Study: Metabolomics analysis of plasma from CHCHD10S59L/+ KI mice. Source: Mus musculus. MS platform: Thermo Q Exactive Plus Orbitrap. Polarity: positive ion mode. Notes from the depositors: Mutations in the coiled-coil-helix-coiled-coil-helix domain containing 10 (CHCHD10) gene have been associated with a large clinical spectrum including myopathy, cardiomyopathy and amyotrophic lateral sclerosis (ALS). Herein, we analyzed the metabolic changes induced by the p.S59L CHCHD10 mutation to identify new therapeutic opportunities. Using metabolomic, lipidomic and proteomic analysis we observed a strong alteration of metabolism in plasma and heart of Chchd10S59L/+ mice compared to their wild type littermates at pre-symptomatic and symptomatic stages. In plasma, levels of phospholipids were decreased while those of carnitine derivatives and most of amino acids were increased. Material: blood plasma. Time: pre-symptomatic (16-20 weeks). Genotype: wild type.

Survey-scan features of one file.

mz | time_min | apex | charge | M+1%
638.405 | 9.30 | 2.4e5 | - | -
148.061 | 9.30 | 1.5e6 | 1 | 6
749.482 | 9.30 | 3.4e5 | 1 | 22
130.050 | 9.30 | 3.9e5 | - | -
189.087 | 9.31 | 3.7e5 | - | -
303.885 | 9.31 | 3.3e5 | - | -
159.077 | 9.31 | 2.7e5 | - | -
748.479 | 9.31 | 7.7e5 | - | -
624.425 | 9.32 | 1.7e6 | 1 | 33
344.230 | 9.32 | 2.9e5 | - | -
718.431 | 9.32 | 2.8e5 | - | -
594.342 | 9.33 | 6.0e5 | 1 | 31
434.303 | 9.33 | 4.2e5 | 1 | 25
664.420 | 9.33 | 3.9e5 | 1 | 37
566.347 | 9.33 | 2.7e5 | - | -
548.373 | 9.33 | 9.5e5 | 1 | 29
114.092 | 9.36 | 5.8e5 | - | -
506.361 | 9.36 | 5.7e5 | 1 | 36
536.372 | 9.36 | 2.5e5 | - | -
83.061 | 9.36 | 9.9e5 | - | -
682.430 | 9.36 | 3.2e5 | 1 | 40
98.985 | 9.37 | 5.8e5 | - | -
623.290 | 9.37 | 2.8e5 | - | -
125.000 | 9.37 | 6.5e5 | - | -
690.400 | 9.37 | 2.9e5 | 1 | 35
758.572 | 9.38 | 5.1e5 | - | -
760.587 | 9.38 | 3.0e5 | - | -
76.040 | 9.38 | 3.4e5 | - | -
666.399 | 9.38 | 1.1e6 | 1 | 39
632.394 | 9.38 | 8.2e5 | 1 | 35
566.419 | 9.38 | 6.9e5 | 1 | 33
548.362 | 9.38 | 3.2e5 | - | -
653.387 | 9.39 | 7.0e5 | 1 | 22
746.462 | 9.39 | 3.9e5 | 1 | 44
722.426 | 9.39 | 2.6e5 | - | -
74.097 | 9.39 | 7.8e5 | - | -
690.436 | 9.40 | 3.5e5 | 1 | 43
652.384 | 9.40 | 2.0e6 | - | -
618.378 | 9.40 | 1.4e6 | 1 | 36
86.061 | 9.42 | 6.1e5 | - | -
162.076 | 9.42 | 1.7e6 | - | -
143.082 | 9.42 | 1.5e6 | - | -
303.884 | 9.42 | 1.3e6 | - | -
83.061 | 9.42 | 1.2e6 | - | -
173.092 | 9.42 | 1.1e6 | 1 | 11
111.056 | 9.42 | 8.4e5 | - | -
113.071 | 9.42 | 8.2e5 | - | -
171.077 | 9.42 | 7.0e5 | - | -
159.077 | 9.42 | 6.4e5 | - | -
231.098 | 9.42 | 5.9e5 | - | -
203.103 | 9.42 | 5.7e5 | - | -
200.973 | 9.42 | 5.5e5 | - | -
169.978 | 9.42 | 4.8e5 | - | -
128.951 | 9.42 | 4.7e5 | - | -
113.964 | 9.42 | 4.6e5 | - | -
153.066 | 9.42 | 4.6e5 | - | -
141.066 | 9.42 | 4.4e5 | - | -
182.962 | 9.42 | 3.7e5 | - | -
95.061 | 9.42 | 3.6e5 | - | -
319.151 | 9.42 | 3.5e5 | - | -
158.962 | 9.42 | 3.4e5 | - | -
210.161 | 9.42 | 3.3e5 | - | -
494.813 | 9.42 | 3.2e5 | - | -
69.046 | 9.42 | 3.0e5 | - | -
199.988 | 9.42 | 3.0e5 | - | -
217.082 | 9.42 | 2.9e5 | - | -
245.114 | 9.42 | 2.7e5 | - | -
155.082 | 9.42 | 2.6e5 | - | -
140.952 | 9.42 | 2.6e5 | - | -
223.989 | 9.43 | 1.9e6 | - | -
170.118 | 9.43 | 1.3e6 | - | -
325.249 | 9.43 | 1.2e6 | 1 | 20
296.259 | 9.43 | 8.8e5 | - | -
189.087 | 9.43 | 7.4e5 | - | -
81.045 | 9.43 | 6.3e5 | - | -
125.071 | 9.43 | 5.7e5 | - | -
97.040 | 9.43 | 5.2e5 | - | -
99.056 | 9.43 | 4.9e5 | - | -
186.957 | 9.43 | 4.7e5 | - | -
129.066 | 9.43 | 4.3e5 | - | -
188.129 | 9.43 | 3.7e5 | - | -
201.087 | 9.43 | 3.1e5 | - | -
611.245 | 9.43 | 3.0e5 | 1 | 38
219.098 | 9.43 | 2.8e5 | - | -
621.274 | 9.43 | 2.8e5 | 1 | 56
227.983 | 9.43 | 2.5e5 | - | -
152.071 | 9.43 | 4.8e5 | - | -
560.313 | 9.43 | 1.4e6 | 1 | 29
542.325 | 9.43 | 7.7e5 | 1 | 33
74.097 | 9.44 | 7.5e5 | - | -
72.082 | 9.44 | 6.2e5 | - | -
504.345 | 9.45 | 2.4e5 | - | -
638.276 | 9.45 | 1.0e6 | 1 | 35
652.420 | 9.45 | 4.4e5 | - | -
634.373 | 9.45 | 3.2e5 | 1 | 40
590.360 | 9.46 | 3.6e5 | 1 | 35
490.819 | 9.46 | 4.0e5 | - | -
574.386 | 9.46 | 3.7e5 | - | -
223.989 | 9.47 | 1.7e6 | - | -
143.082 | 9.47 | 1.0e6 | - | -
173.092 | 9.47 | 9.3e5 | - | -
303.885 | 9.47 | 8.7e5 | - | -
189.087 | 9.47 | 6.1e5 | - | -
203.103 | 9.47 | 4.7e5 | - | -
231.098 | 9.47 | 4.2e5 | - | -
186.981 | 9.47 | 4.0e5 | - | -
182.962 | 9.47 | 3.9e5 | - | -
186.957 | 9.47 | 3.8e5 | - | -
153.066 | 9.47 | 3.3e5 | - | -
201.087 | 9.47 | 3.2e5 | - | -
158.962 | 9.47 | 3.1e5 | - | -
129.066 | 9.47 | 3.0e5 | - | -
199.988 | 9.47 | 2.9e5 | - | -
155.082 | 9.47 | 2.5e5 | - | -
227.983 | 9.47 | 2.5e5 | - | -
83.061 | 9.47 | 1.2e6 | - | -
184.986 | 9.47 | 8.7e5 | - | -
139.988 | 9.47 | 8.2e5 | - | -
159.077 | 9.47 | 4.8e5 | - | -
125.071 | 9.47 | 4.4e5 | - | -
141.984 | 9.47 | 3.4e5 | - | -
181.989 | 9.47 | 3.4e5 | - | -
140.952 | 9.47 | 2.8e5 | - | -
226.012 | 9.47 | 2.4e5 | - | -
720.447 | 9.48 | 1.8e6 | 1 | 37
480.346 | 9.48 | 1.7e6 | 1 | 28
282.280 | 9.48 | 1.5e6 | 1 | 20
530.349 | 9.48 | 1.0e6 | 1 | 33
485.291 | 9.48 | 6.8e5 | 1 | 35
758.573 | 9.48 | 4.0e5 | 1 | 38
338.343 | 9.48 | 3.4e5 | - | -
502.317 | 9.48 | 3.3e5 | - | -
298.275 | 9.48 | 3.1e5 | - | -
279.233 | 9.48 | 3.0e5 | - | -
375.211 | 9.48 | 2.6e5 | - | -
116.972 | 9.48 | 2.5e5 | - | -
72.082 | 9.48 | 5.7e5 | - | -
319.151 | 9.48 | 4.3e5 | - | -
708.410 | 9.48 | 3.6e5 | 1 | 33
760.587 | 9.48 | 3.1e5 | - | -
305.135 | 9.48 | 3.0e5 | - | -
59.073 | 9.48 | 2.5e5 | - | -
206.128 | 9.49 | 1.5e6 | 1 | 14
596.394 | 9.49 | 8.9e5 | 1 | 33
146.981 | 9.49 | 3.1e5 | - | -
130.159 | 9.49 | 2.8e5 | - | -
144.982 | 9.49 | 7.4e5 | - | -
81.045 | 9.49 | 5.6e5 | - | -
124.087 | 9.49 | 3.1e5 | - | -
150.128 | 9.49 | 2.9e5 | - | -
219.098 | 9.49 | 2.5e5 | - | -
339.229 | 9.50 | 3.2e5 | - | -
570.357 | 9.50 | 3.2e5 | 1 | 48
85.029 | 9.50 | 1.9e6 | 1 | 6
145.050 | 9.51 | 1.4e6 | 1 | 12
143.082 | 9.51 | 1.1e6 | 1 | 8
144.102 | 9.51 | 7.9e5 | - | -
58.066 | 9.51 | 6.8e5 | - | -
97.040 | 9.51 | 5.2e5 | - | -
210.160 | 9.51 | 4.7e5 | - | -
188.128 | 9.51 | 4.6e5 | - | -
95.061 | 9.51 | 4.6e5 | - | -
158.154 | 9.51 | 4.2e5 | - | -
59.074 | 9.51 | 3.4e5 | - | -
195.123 | 9.51 | 2.8e5 | - | -
233.186 | 9.51 | 2.5e5 | - | -
337.261 | 9.51 | 2.5e5 | - | -
156.102 | 9.51 | 2.4e5 | - | -
170.118 | 9.51 | 1.4e6 | 1 | 10
74.097 | 9.51 | 9.5e5 | - | -
111.056 | 9.51 | 7.6e5 | - | -
171.077 | 9.51 | 6.3e5 | - | -
113.071 | 9.51 | 6.0e5 | - | -
326.253 | 9.51 | 5.9e5 | - | -
142.123 | 9.51 | 4.0e5 | - | -
99.056 | 9.51 | 3.6e5 | - | -
61.041 | 9.51 | 5.4e5 | - | -
104.108 | 9.52 | 1.5e6 | - | -
106.087 | 9.52 | 1.4e6 | - | -
342.140 | 9.52 | 9.6e5 | - | -
341.317 | 9.52 | 8.4e5 | - | -
280.264 | 9.52 | 7.8e5 | - | -
112.076 | 9.52 | 6.0e5 | - | -
311.234 | 9.52 | 5.9e5 | - | -
200.973 | 9.52 | 5.5e5 | - | -
370.307 | 9.52 | 5.3e5 | - | -
131.090 | 9.52 | 4.8e5 | - | -
294.243 | 9.52 | 4.5e5 | - | -
485.290 | 9.52 | 3.8e5 | - | -
323.234 | 9.52 | 3.1e5 | - | -
143.959 | 9.52 | 3.1e5 | - | -
140.996 | 9.52 | 2.9e5 | - | -
531.353 | 9.52 | 2.5e5 | - | -
139.123 | 9.52 | 2.5e5 | - | -
734.462 | 9.53 | 3.9e5 | - | -
676.384 | 9.53 | 3.9e5 | 1 | 45
239.149 | 9.53 | 2.5e5 | - | -
122.097 | 9.53 | 1.6e6 | - | -
652.384 | 9.53 | 6.9e5 | - | -
542.323 | 9.54 | 1.1e6 | - | -
619.258 | 9.54 | 3.2e5 | 1 | 60
508.341 | 9.54 | 1.1e6 | 1 | 28
558.297 | 9.54 | 9.5e5 | 1 | 34
572.371 | 9.54 | 6.3e5 | 1 | 44
502.330 | 9.54 | 3.5e5 | - | -
718.431 | 9.54 | 2.6e5 | - | -
203.114 | 9.55 | 5.8e5 | - | -
497.160 | 9.55 | 1.3e6 | 1 | 22
133.061 | 9.55 | 6.0e5 | - | -
543.326 | 9.55 | 3.2e5 | - | -
588.343 | 9.55 | 3.9e5 | - | -
223.052 | 9.56 | 2.7e5 | - | -
560.370 | 9.56 | 2.6e5 | - | -
594.378 | 9.56 | 3.8e5 | 1 | 42
610.410 | 9.57 | 5.2e5 | 1 | 29
98.985 | 9.57 | 9.9e5 | - | -
585.228 | 9.57 | 3.6e5 | 1 | 39
114.092 | 9.58 | 5.4e5 | - | -
496.625 | 9.58 | 3.7e5 | - | -
606.297 | 9.58 | 3.4e5 | - | -
151.097 | 9.58 | 2.7e5 | - | -
596.265 | 9.59 | 7.6e5 | - | -
136.022 | 9.59 | 2.8e5 | - | -
98.985 | 9.59 | 1.2e6 | - | -
595.258 | 9.59 | 6.1e5 | - | -
574.318 | 9.59 | 3.4e5 | - | -
86.097 | 9.59 | 2.5e5 | - | -
125.000 | 9.59 | 1.5e6 | - | -
104.108 | 9.59 | 9.9e5 | - | -
231.062 | 9.59 | 8.8e5 | - | -
523.300 | 9.59 | 7.6e5 | 2 | 63
496.050 | 9.59 | 5.7e5 | 1 | 26
522.798 | 9.59 | 3.6e5 | - | -
653.387 | 9.59 | 3.1e5 | - | -
590.323 | 9.59 | 2.7e5 | - | -
478.330 | 9.60 | 1.1e6 | 1 | 36
90.056 | 9.60 | 6.1e5 | - | -
694.430 | 9.60 | 3.8e5 | - | -
566.456 | 9.60 | 3.7e5 | 1 | 41
496.641 | 9.60 | 2.5e5 | - | -
770.968 | 9.60 | 2.5e5 | 2 | 97
748.442 | 9.61 | 4.6e5 | 1 | 39
104.108 | 9.61 | 9.3e5 | - | -
342.140 | 9.62 | 3.9e5 | - | -
90.056 | 9.62 | 2.0e6 | 1 | 4
570.357 | 9.62 | 1.9e6 | 1 | 30
88.076 | 9.62 | 1.4e6 | - | -
114.067 | 9.62 | 1.0e6 | - | -
624.388 | 9.63 | 6.1e5 | - | -
104.107 | 9.63 | 1.7e6 | - | -
133.074 | 9.63 | 1.0e6 | - | -
154.059 | 9.63 | 4.2e5 | - | -
170.033 | 9.63 | 3.1e5 | - | -
136.048 | 9.63 | 2.6e5 | - | -
536.373 | 9.63 | 1.9e6 | 1 | 35
263.147 | 9.63 | 1.2e6 | - | -
733.479 | 9.63 | 4.6e5 | 1 | 45
625.394 | 9.64 | 3.3e5 | - | -
677.426 | 9.64 | 3.2e5 | - | -
582.298 | 9.64 | 2.8e5 | - | -
675.411 | 9.65 | 9.4e5 | 1 | 59
524.067 | 9.65 | 3.7e5 | - | -
552.834 | 9.66 | 2.8e5 | - | -
524.686 | 9.66 | 8.8e5 | 1 | 29
814.018 | 9.66 | 3.5e5 | - | -
616.867 | 9.66 | 2.5e5 | 2 | 115
551.331 | 9.67 | 1.3e6 | 2 | 59
563.332 | 9.67 | 1.3e6 | - | -
507.365 | 9.67 | 9.8e5 | - | -
98.985 | 9.67 | 9.2e5 | - | -
550.827 | 9.67 | 9.0e5 | - | -
623.290 | 9.67 | 8.4e5 | - | -
600.890 | 9.67 | 3.9e5 | - | -
566.323 | 9.67 | 2.8e5 | - | -
215.085 | 9.67 | 2.5e5 | - | -
524.049 | 9.67 | 8.7e5 | 1 | 27
813.015 | 9.67 | 5.2e5 | 2 | 93
159.969 | 9.67 | 3.5e5 | - | -
863.578 | 9.67 | 3.4e5 | - | -
626.298 | 9.67 | 2.6e5 | - | -
506.361 | 9.68 | 1.9e6 | - | -
122.097 | 9.68 | 1.6e6 | - | -
564.330 | 9.68 | 3.6e5 | - | -
224.012 | 9.68 | 2.6e5 | - | -
592.347 | 9.68 | 1.7e6 | 1 | 34
797.040 | 9.68 | 1.3e6 | 2 | 107
627.473 | 9.68 | 3.9e5 | - | -
217.108 | 9.68 | 3.0e5 | - | -
624.297 | 9.69 | 6.9e5 | 1 | 40
808.030 | 9.69 | 5.3e5 | - | -
564.439 | 9.69 | 3.8e5 | - | -
546.847 | 9.69 | 3.3e5 | - | -
160.061 | 9.69 | 2.8e5 | - | -
653.427 | 9.70 | 4.0e5 | - | -
548.361 | 9.70 | 1.2e6 | - | -
169.046 | 9.70 | 8.1e5 | 1 | 17
706.431 | 9.70 | 7.7e5 | - | -
584.312 | 9.70 | 2.8e5 | - | -
482.326 | 9.71 | 1.2e6 | - | -
796.030 | 9.71 | 1.0e6 | 2 | 81
128.020 | 9.71 | 9.7e5 | - | -
141.066 | 9.71 | 7.6e5 | - | -
550.319 | 9.71 | 5.2e5 | - | -
72.082 | 9.71 | 3.3e5 | - | -
490.818 | 9.71 | 2.9e5 | - | -
505.345 | 9.72 | 5.8e5 | - | -
483.329 | 9.72 | 4.0e5 | - | -
522.050 | 9.73 | 5.5e5 | 1 | 31
795.021 | 9.73 | 1.6e6 | 2 | 62
144.066 | 9.73 | 1.5e6 | 1 | 12
625.458 | 9.73 | 3.6e5 | - | -
696.446 | 9.73 | 3.2e5 | - | -
805.007 | 9.73 | 3.2e5 | - | -
590.332 | 9.74 | 2.0e6 | - | -
549.315 | 9.74 | 1.2e6 | 2 | 62
192.062 | 9.74 | 1.2e6 | - | -
110.009 | 9.74 | 1.1e6 | - | -
548.812 | 9.74 | 7.6e5 | - | -
151.116 | 9.74 | 4.9e5 | - | -
576.276 | 9.74 | 4.1e5 | - | -
152.039 | 9.74 | 3.7e5 | - | -
544.829 | 9.74 | 3.5e5 | - | -
504.345 | 9.74 | 1.3e6 | 1 | 24
61.041 | 9.74 | 5.9e5 | - | -
809.992 | 9.74 | 4.6e5 | 2 | 104
522.672 | 9.75 | 8.6e5 | 1 | 29
522.032 | 9.75 | 5.4e5 | - | -
561.316 | 9.75 | 1.3e6 | - | -
621.274 | 9.75 | 7.2e5 | 1 | 63
550.818 | 9.75 | 3.4e5 | - | -
72.082 | 9.75 | 2.9e5 | - | -
591.334 | 9.75 | 9.6e5 | - | -
151.097 | 9.75 | 2.4e5 | - | -
562.312 | 9.76 | 4.0e5 | - | -
789.019 | 9.76 | 3.1e5 | - | -
592.329 | 9.76 | 3.9e5 | - | -
788.017 | 9.76 | 3.1e5 | - | -
123.041 | 9.77 | 2.4e5 | - | -
122.097 | 9.77 | 1.7e6 | - | -
83.061 | 9.77 | 1.0e6 | - | -
147.085 | 9.77 | 5.5e5 | - | -
497.160 | 9.77 | 4.9e5 | - | -
526.366 | 9.77 | 3.6e5 | - | -
634.410 | 9.77 | 3.2e5 | - | -
325.249 | 9.77 | 3.0e5 | - | -
319.151 | 9.77 | 2.7e5 | - | -
342.140 | 9.77 | 2.6e5 | - | -
538.424 | 9.78 | 1.2e6 | 1 | 37
527.341 | 9.78 | 4.4e5 | 2 | 76
600.335 | 9.78 | 2.5e5 | - | -
548.312 | 9.78 | 5.6e5 | - | -
345.702 | 9.78 | 3.0e5 | - | -
652.420 | 9.79 | 3.0e5 | - | -
215.052 | 9.80 | 6.0e5 | - | -
532.833 | 9.80 | 5.1e5 | - | -
793.006 | 9.80 | 3.6e5 | 2 | 97
74.097 | 9.80 | 5.8e5 | - | -
169.059 | 9.80 | 4.8e5 | - | -
72.082 | 9.80 | 4.4e5 | - | -
70.066 | 9.80 | 3.2e5 | - | -
102.056 | 9.80 | 2.8e5 | - | -
315.116 | 9.81 | 5.0e5 | - | -
101.072 | 9.81 | 7.6e5 | - | -
792.500 | 9.81 | 4.7e5 | - | -
688.381 | 9.81 | 3.8e5 | 1 | 58
344.693 | 9.82 | 4.1e5 | - | -
571.344 | 9.82 | 3.0e5 | - | -
296.259 | 9.82 | 3.3e5 | - | -
720.329 | 9.82 | 3.1e5 | - | -
790.994 | 9.83 | 1.1e6 | 2 | 104
547.299 | 9.83 | 6.8e5 | 2 | 65
148.080 | 9.83 | 2.0e6 | 1 | 13
531.325 | 9.83 | 1.8e6 | 2 | 84
171.077 | 9.83 | 9.2e5 | - | -
807.469 | 9.83 | 4.7e5 | - | -
806.968 | 9.83 | 2.7e5 | - | -
570.342 | 9.84 | 1.3e6 | - | -
502.331 | 9.84 | 1.2e6 | 1 | 39
778.993 | 9.84 | 9.7e5 | 2 | 68
98.985 | 9.84 | 8.8e5 | - | -
520.031 | 9.84 | 6.7e5 | 1 | 28
112.076 | 9.84 | 6.3e5 | - | -
520.659 | 9.84 | 6.2e5 | - | -
546.797 | 9.84 | 3.1e5 | - | -
154.990 | 9.84 | 3.0e5 | - | -
535.300 | 9.84 | 1.6e6 | 1 | 30
566.310 | 9.84 | 6.7e5 | 1 | 47
588.317 | 9.84 | 6.6e5 | 1 | 49
794.968 | 9.84 | 4.0e5 | 2 | 77
619.257 | 9.84 | 3.4e5 | - | -
242.023 | 9.84 | 2.7e5 | - | -
468.310 | 9.85 | 1.7e6 | 1 | 37
534.796 | 9.85 | 4.9e5 | - | -
520.827 | 9.85 | 4.0e5 | - | -
574.259 | 9.85 | 3.0e5 | - | -
72.045 | 9.85 | 2.9e5 | - | -
766.993 | 9.85 | 1.2e6 | 2 | 71
143.082 | 9.85 | 6.8e5 | - | -
782.969 | 9.86 | 6.3e5 | 2 | 73
599.437 | 9.87 | 3.2e5 | - | -
